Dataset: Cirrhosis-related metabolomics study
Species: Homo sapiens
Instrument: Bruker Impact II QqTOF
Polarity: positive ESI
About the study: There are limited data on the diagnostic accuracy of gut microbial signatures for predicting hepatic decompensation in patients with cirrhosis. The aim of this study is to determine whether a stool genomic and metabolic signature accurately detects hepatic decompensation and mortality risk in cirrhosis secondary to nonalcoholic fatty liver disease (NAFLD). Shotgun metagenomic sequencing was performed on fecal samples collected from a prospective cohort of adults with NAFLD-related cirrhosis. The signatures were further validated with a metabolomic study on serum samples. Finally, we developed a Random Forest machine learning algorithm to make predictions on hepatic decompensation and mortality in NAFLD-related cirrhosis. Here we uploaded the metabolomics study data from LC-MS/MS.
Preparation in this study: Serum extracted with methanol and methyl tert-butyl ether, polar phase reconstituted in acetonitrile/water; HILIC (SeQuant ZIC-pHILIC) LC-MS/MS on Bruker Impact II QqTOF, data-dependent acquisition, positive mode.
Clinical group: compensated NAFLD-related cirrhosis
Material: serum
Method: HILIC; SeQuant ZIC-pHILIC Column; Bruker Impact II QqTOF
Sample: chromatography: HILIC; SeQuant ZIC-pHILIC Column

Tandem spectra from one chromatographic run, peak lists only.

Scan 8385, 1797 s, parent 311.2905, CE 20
mz = { 91.056 };
intensity = { 100 };

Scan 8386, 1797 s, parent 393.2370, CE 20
mz = { 149.024 };
intensity = { 100 };

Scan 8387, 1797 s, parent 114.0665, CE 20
mz = { 114.068 };
intensity = { 100 };

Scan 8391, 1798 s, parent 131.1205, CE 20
mz = { 73.065, 86.097 };
intensity = { 100, 52 };

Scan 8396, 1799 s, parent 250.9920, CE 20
mz = { 196.966, 223.976, 241.988 };
intensity = { 42, 89, 100 };

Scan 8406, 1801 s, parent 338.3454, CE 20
mz = { 90.056, 338.343 };
intensity = { 85, 100 };

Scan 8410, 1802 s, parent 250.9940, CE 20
mz = { 196.966, 223.977, 241.988 };
intensity = { 50, 100, 48 };

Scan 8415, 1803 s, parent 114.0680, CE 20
mz = { 114.067 };
intensity = { 100 };

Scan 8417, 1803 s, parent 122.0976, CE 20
mz = { 122.097 };
intensity = { 100 };

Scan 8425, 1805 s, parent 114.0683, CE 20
mz = { 114.066 };
intensity = { 100 };

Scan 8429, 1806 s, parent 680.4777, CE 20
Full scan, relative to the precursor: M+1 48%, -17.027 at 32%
mz = { 607.395, 663.456, 664.456, 665.469 };
intensity = { 13, 100, 48, 13 };

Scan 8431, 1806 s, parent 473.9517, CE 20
mz = { 473.960 };
intensity = { 100 };

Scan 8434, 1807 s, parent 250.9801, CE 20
mz = { 196.966, 223.976, 241.989 };
intensity = { 70, 100, 88 };

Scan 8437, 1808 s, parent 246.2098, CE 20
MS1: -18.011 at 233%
mz = { 246.206 };
intensity = { 100 };

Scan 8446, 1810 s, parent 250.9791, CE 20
mz = { 196.966, 223.977, 241.988 };
intensity = { 60, 100, 75 };

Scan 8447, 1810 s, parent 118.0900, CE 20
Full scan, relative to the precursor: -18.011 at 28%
mz = { 72.081 };
intensity = { 100 };

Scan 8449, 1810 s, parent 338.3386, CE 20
mz = { 338.342 };
intensity = { 100 };

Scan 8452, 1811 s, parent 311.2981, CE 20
mz = { 91.055 };
intensity = { 100 };

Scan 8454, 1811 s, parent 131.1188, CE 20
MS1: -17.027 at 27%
mz = { 73.066, 86.097 };
intensity = { 100, 89 };

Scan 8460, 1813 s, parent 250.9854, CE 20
mz = { 196.966, 223.977, 241.988, 250.988 };
intensity = { 77, 100, 94, 51 };

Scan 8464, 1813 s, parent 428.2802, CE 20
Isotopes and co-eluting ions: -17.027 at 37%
mz = { 119.087, 313.274, 393.242 };
intensity = { 72, 72, 100 };

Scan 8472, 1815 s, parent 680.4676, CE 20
mz = { 607.391, 663.453, 664.462 };
intensity = { 24, 100, 56 };

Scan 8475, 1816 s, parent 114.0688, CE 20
mz = { 70.066, 114.068 };
intensity = { 82, 100 };

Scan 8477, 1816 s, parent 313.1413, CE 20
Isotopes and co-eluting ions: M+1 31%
mz = { 91.055 };
intensity = { 100 };

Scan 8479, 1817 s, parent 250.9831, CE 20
mz = { 196.966, 223.978, 241.988 };
intensity = { 64, 66, 100 };

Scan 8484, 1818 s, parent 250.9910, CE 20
mz = { 196.966, 223.977, 241.986, 250.988 };
intensity = { 72, 100, 90, 45 };

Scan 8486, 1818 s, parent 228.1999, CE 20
mz = { 81.070, 95.087, 109.102 };
intensity = { 100, 51, 73 };

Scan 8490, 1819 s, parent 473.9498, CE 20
mz = { 473.961 };
intensity = { 100 };

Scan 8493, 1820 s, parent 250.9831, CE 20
mz = { 196.966, 223.976, 241.988, 250.987 };
intensity = { 49, 100, 76, 32 };

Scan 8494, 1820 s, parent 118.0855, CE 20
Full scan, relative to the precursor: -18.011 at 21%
mz = { 72.081 };
intensity = { 100 };

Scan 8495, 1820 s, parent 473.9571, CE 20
mz = { 473.961 };
intensity = { 100 };

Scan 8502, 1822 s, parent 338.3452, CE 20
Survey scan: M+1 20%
mz = { 338.343 };
intensity = { 100 };

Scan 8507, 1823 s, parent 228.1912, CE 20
mz = { 67.055, 81.070, 95.086, 109.102 };
intensity = { 46, 48, 100, 36 };

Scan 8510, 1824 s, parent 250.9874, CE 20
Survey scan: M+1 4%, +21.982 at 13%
mz = { 196.965, 223.976, 241.987, 250.990 };
intensity = { 72, 83, 100, 47 };

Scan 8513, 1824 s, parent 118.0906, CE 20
mz = { 72.081 };
intensity = { 100 };

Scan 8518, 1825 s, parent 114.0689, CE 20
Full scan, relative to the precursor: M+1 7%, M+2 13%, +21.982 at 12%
mz = { 114.066 };
intensity = { 100 };

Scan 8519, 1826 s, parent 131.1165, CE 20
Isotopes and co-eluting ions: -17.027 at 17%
mz = { 86.096, 131.118 };
intensity = { 100, 62 };

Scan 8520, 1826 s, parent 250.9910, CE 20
mz = { 196.967, 223.976, 241.988, 250.989 };
intensity = { 54, 100, 85, 45 };

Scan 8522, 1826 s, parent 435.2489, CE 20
mz = { 119.085 };
intensity = { 100 };

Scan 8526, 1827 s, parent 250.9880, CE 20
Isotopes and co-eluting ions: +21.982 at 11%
mz = { 196.965, 223.977, 241.988, 250.987 };
intensity = { 57, 81, 100, 52 };

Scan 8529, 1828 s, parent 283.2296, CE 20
mz = { 223.976 };
intensity = { 100 };

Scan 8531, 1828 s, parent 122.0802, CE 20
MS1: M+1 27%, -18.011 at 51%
mz = { 122.097 };
intensity = { 100 };

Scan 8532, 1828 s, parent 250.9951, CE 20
mz = { 196.965, 223.977, 241.988 };
intensity = { 77, 100, 66 };

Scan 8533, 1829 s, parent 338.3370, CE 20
mz = { 90.055 };
intensity = { 100 };

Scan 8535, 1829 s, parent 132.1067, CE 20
mz = { 86.098, 89.071 };
intensity = { 100, 67 };

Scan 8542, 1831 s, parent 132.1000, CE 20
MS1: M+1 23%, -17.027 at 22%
mz = { 86.097 };
intensity = { 100 };

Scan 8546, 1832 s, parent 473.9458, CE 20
mz = { 464.958 };
intensity = { 100 };

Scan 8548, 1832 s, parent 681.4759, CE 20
mz = { 607.393, 663.456, 664.458 };
intensity = { 18, 100, 53 };

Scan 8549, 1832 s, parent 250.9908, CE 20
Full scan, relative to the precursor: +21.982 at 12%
mz = { 196.966, 223.976, 241.988 };
intensity = { 61, 100, 76 };

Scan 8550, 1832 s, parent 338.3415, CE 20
mz = { 338.343 };
intensity = { 100 };

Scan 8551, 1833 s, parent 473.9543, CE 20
mz = { 464.959, 473.959 };
intensity = { 61, 100 };

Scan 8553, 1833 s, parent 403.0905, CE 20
mz = { 109.077, 403.091 };
intensity = { 61, 100 };

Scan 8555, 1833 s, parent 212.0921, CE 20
mz = { 212.095 };
intensity = { 100 };

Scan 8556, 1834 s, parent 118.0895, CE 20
mz = { 72.081 };
intensity = { 100 };

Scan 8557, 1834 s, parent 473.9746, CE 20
mz = { 464.958 };
intensity = { 100 };

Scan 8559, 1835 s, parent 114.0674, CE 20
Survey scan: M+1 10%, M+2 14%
mz = { 70.066, 114.067 };
intensity = { 73, 100 };

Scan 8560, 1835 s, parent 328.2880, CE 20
mz = { 91.055 };
intensity = { 100 };

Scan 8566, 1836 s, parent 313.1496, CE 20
mz = { 91.055, 297.280 };
intensity = { 100, 40 };

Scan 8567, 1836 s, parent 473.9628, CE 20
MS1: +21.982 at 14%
mz = { 464.960, 473.960 };
intensity = { 100, 94 };

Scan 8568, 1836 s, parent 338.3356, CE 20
mz = { 90.055, 338.340 };
intensity = { 97, 100 };

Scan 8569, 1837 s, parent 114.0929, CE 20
mz = { 70.065 };
intensity = { 100 };

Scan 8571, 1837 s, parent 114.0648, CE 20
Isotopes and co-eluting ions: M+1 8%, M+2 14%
mz = { 70.066, 114.068 };
intensity = { 100, 94 };

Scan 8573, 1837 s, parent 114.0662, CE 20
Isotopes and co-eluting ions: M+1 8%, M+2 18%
mz = { 114.067 };
intensity = { 100 };
